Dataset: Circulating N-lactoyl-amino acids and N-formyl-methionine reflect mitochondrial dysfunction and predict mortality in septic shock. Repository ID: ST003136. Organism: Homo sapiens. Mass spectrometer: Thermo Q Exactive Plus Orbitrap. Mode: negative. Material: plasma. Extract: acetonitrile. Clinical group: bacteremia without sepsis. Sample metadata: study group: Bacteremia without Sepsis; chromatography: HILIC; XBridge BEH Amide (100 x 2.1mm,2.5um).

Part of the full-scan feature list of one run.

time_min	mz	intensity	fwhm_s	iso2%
2.63	141.056	2.3e4	19	-
2.63	195.906	2.0e4	6	-
2.65	118.041	3.3e5	33	-
2.65	190.994	1.7e5	31	-
2.65	136.052	1.6e5	33	-
2.65	157.051	9.7e4	17	-
2.65	148.983	8.8e4	31	-
2.65	570.341	7.7e4	24	-
2.65	115.944	6.8e4	13	-
2.65	143.035	6.7e4	17	-
2.65	349.243	5.7e4	23	-
2.65	204.978	4.8e4	6	-
2.65	154.051	4.7e4	13	-
2.65	274.976	4.4e4	11	-
2.65	167.035	3.7e4	29	-
2.65	216.034	3.0e4	9	-
2.65	536.264	3.0e4	25	-
2.65	241.217	2.9e4	86	-
2.65	186.934	2.8e4	5	-
2.65	112.015	2.8e4	32	-
2.65	257.044	2.8e4	10	-
2.65	217.965	2.7e4	28	-
2.65	315.136	2.5e4	13	-
2.65	86.008	2.1e4	14	-
2.65	275.036	2.0e4	10	-
2.67	219.037	4.3e5	14	-
2.67	96.970	2.7e5	19	-
2.67	221.035	1.3e5	18	-
2.67	194.004	9.6e4	31	-
2.67	272.060	8.5e4	13	-
2.67	265.057	5.7e4	20	-
2.67	151.993	5.5e4	31	-
2.67	210.932	5.5e4	17	-
2.67	105.019	5.4e4	14	-
2.67	214.955	5.3e4	31	-
2.67	558.305	4.8e4	22	-
2.67	561.315	3.3e4	19	-
2.67	108.030	3.3e4	5	-
2.67	304.002	2.6e4	23	-
2.67	209.004	2.3e4	29	-
2.67	272.997	1.9e4	15	-
2.69	89.043	6.6e4	20	-
2.69	144.111	5.7e4	25	-
2.69	121.033	3.8e4	29	-
2.69	167.837	2.6e4	17	-
2.69	165.078	2.3e4	13	-
2.71	149.045	1.1e5	32	-
2.71	117.051	1.1e5	10	-
2.71	117.098	4.8e4	9	-
2.71	117.050	4.6e4	11	-
2.71	307.005	2.5e4	13	-
2.71	210.044	2.5e4	9	-
2.71	105.955	2.1e4	26	-
2.73	197.032	5.2e4	17	-
2.73	140.047	3.0e4	11	-
2.73	289.221	2.6e4	20	-
2.73	348.104	2.4e4	9	-
2.75	293.055	5.2e5	11	33
2.75	125.036	1.8e5	13	-
2.75	132.067	7.8e4	13	-
2.75	228.028	6.3e4	28	-
2.75	87.000	5.6e4	19	-
2.75	211.056	4.4e4	10	-
2.75	117.042	2.7e4	18	-
2.75	192.088	2.5e4	9	-
2.75	166.062	2.0e4	9	-
2.78	257.078	4.0e5	13	-
2.78	227.087	2.6e5	15	-
2.78	320.074	2.2e5	11	-
2.78	161.046	2.2e5	52	-
2.78	167.066	2.2e5	15	-
2.78	86.970	1.6e5	28	-
2.78	221.067	1.6e5	14	-
2.78	203.042	1.4e5	10	-
2.78	197.022	8.6e4	11	-
2.78	317.099	5.4e4	11	-
2.78	205.040	4.9e4	9	-
2.78	511.303	4.8e4	27	-
2.78	268.067	3.8e4	22	-
2.78	271.077	3.7e4	22	-
2.78	199.019	2.7e4	6	-
2.78	90.030	2.6e4	20	-
2.78	201.020	2.5e4	31	-
2.78	220.046	2.5e4	32	-
2.78	207.051	2.4e4	17	-
2.78	282.020	2.4e4	15	-
2.78	219.001	2.3e4	13	-
2.78	240.009	2.3e4	15	-
2.80	310.015	4.1e4	18	-
2.80	244.029	3.8e4	10	-
2.80	73.017	3.1e4	27	-
2.80	313.025	3.0e4	17	-
2.80	117.063	2.8e4	19	-
2.80	88.041	2.1e4	5	-
2.82	125.900	9.4e4	25	-
2.82	86.982	8.7e4	13	-
2.82	87.037	6.7e4	13	-
2.82	117.013	5.0e4	23	-
2.82	171.986	4.6e4	18	-
2.82	255.082	3.7e4	8	-
2.82	234.048	3.7e4	22	-
2.82	185.155	2.5e4	21	-
2.82	249.061	2.3e4	6	-
2.84	200.017	5.8e5	20	-
2.84	143.108	5.4e5	25	-
2.84	197.007	4.8e5	22	-
2.84	169.012	3.6e5	27	-
2.84	127.001	2.6e5	31	-
2.84	172.022	2.2e5	27	-
2.84	87.012	1.4e5	14	-
2.84	106.041	1.1e5	32	-
2.84	147.977	5.9e4	23	-
2.84	237.973	3.5e4	23	-
2.84	345.094	3.5e4	10	-
2.84	174.996	3.3e4	14	-
2.84	174.001	2.6e4	22	-
2.84	149.905	2.4e4	48	-
2.84	117.070	2.3e4	18	-
2.84	89.035	2.2e4	19	-
2.84	132.075	1.9e4	20	-
2.86	157.051	8.7e4	21	-
2.86	212.981	5.9e4	18	-
2.86	71.050	5.7e4	24	-
2.86	215.990	5.1e4	19	-
2.86	119.068	4.8e4	24	-
2.86	125.024	4.5e4	27	-
2.86	90.023	4.3e4	20	-
2.86	169.959	2.4e4	20	-
2.86	321.077	2.4e4	9	-
2.86	158.061	2.4e4	22	-
2.86	302.971	2.2e4	18	-
2.86	305.981	2.1e4	10	-
2.88	203.027	1.9e5	22	-
2.88	506.265	7.8e4	31	34
2.88	263.029	5.5e4	17	-
2.88	170.991	3.3e4	26	-
2.88	155.007	3.0e4	26	-
2.88	416.022	2.6e4	29	-
2.88	164.957	2.3e4	18	-
2.88	77.015	2.0e4	18	-
2.90	131.071	2.9e5	26	-
2.90	221.999	1.6e5	23	-
2.90	218.989	1.3e5	23	-
2.90	227.054	7.2e4	18	-
2.90	200.033	5.7e4	18	-
2.90	151.997	4.9e4	27	-
2.90	225.009	4.4e4	24	-
2.90	166.949	3.3e4	24	-
2.90	229.002	2.9e4	23	-
2.90	154.996	2.6e4	18	-
2.90	236.953	2.2e4	26	-
2.90	173.009	2.1e4	9	-
2.92	87.045	4.6e5	27	-
2.92	87.012	1.4e5	9	-
2.92	130.011	1.3e5	28	-
2.92	90.022	9.9e4	15	-
2.92	117.052	9.2e4	18	-
2.92	125.900	7.1e4	10	-
2.92	199.059	5.5e4	20	-
2.92	122.025	4.1e4	14	-
2.92	261.074	4.0e4	18	-
2.92	230.064	3.5e4	19	-
2.92	533.285	3.4e4	20	-
2.92	234.963	3.3e4	22	-
2.92	184.986	2.9e4	24	-
2.92	110.000	2.3e4	22	-
2.94	146.966	2.4e5	22	-
2.94	151.026	2.3e5	12	-
2.94	117.052	8.1e4	6	-
2.94	217.089	2.3e4	8	-
2.94	149.974	2.2e4	15	-
2.94	106.059	2.1e4	13	-
2.97	151.061	1.5e5	10	-
2.97	158.989	2.4e4	22	-
2.97	119.025	2.2e4	15	-
2.99	133.051	2.2e5	26	-
2.99	260.054	2.8e4	13	-
2.99	528.248	2.3e4	18	-
2.99	229.966	2.3e4	8	-
2.99	127.004	2.1e4	22	-
2.99	190.965	2.1e4	6	-
2.99	106.986	2.0e4	10	-
3.01	124.002	2.2e5	30	-
3.01	284.089	3.9e4	12	-
3.01	217.961	2.1e4	9	-
3.01	603.223	2.1e4	13	-
3.01	142.996	2.0e4	9	-
3.03	134.047	5.8e4	24	-
3.03	213.002	5.6e4	10	-
3.03	240.036	3.4e4	24	-
3.03	102.010	2.9e4	23	-
3.03	141.011	2.6e4	19	-
3.03	141.023	2.1e4	9	-
3.05	177.040	2.6e5	14	-
3.05	147.066	1.9e5	17	-
3.05	101.981	6.9e4	22	-
3.05	326.909	2.0e4	8	-
3.05	203.033	1.9e4	5	-
3.07	222.937	9.9e4	24	-
3.07	180.926	6.7e4	27	-
